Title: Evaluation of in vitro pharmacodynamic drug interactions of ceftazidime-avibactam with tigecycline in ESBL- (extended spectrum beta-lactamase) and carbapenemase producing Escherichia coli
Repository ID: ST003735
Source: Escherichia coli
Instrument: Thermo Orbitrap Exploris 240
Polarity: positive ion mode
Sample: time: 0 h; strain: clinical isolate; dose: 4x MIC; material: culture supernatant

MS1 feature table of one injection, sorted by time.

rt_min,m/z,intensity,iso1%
10.22,568.272,4.4e6,24
10.22,270.158,3.5e6,-
10.22,345.249,2.2e6,18
10.22,110.071,8.3e5,-
10.22,216.087,8.2e5,-
10.23,270.181,3.3e6,17
10.23,525.339,2.9e6,33
10.23,354.214,7.8e5,-
10.23,513.314,7.6e5,34
10.25,269.151,2.3e6,7
10.25,390.187,2.3e6,20
10.25,346.055,1.2e6,-
10.25,450.187,7.9e5,27
10.25,608.267,6.6e5,-
10.26,269.173,8.8e5,-
10.26,484.203,7.7e5,-
10.28,72.081,4.0e6,-
10.28,76.039,1.2e6,-
10.29,272.135,4.4e6,14
10.29,269.153,2.1e6,-
10.29,245.106,1.8e6,-
10.29,245.104,1.6e6,-
10.29,70.064,1.4e6,-
10.29,412.184,1.1e6,-
10.29,331.161,8.3e5,-
10.29,245.124,6.6e5,-
10.29,503.254,6.5e5,-
10.31,555.229,1.6e6,29
10.31,537.266,1.4e6,22
10.31,568.260,9.5e5,-
10.32,74.060,2.2e6,-
10.32,591.298,1.0e6,35
10.34,502.250,3.9e6,-
10.34,489.219,2.2e6,22
10.34,578.266,2.2e6,30
10.34,246.110,2.0e6,-
10.34,515.282,1.9e6,22
10.34,516.313,1.2e6,27
10.34,343.172,7.0e5,-
10.34,356.143,6.9e5,-
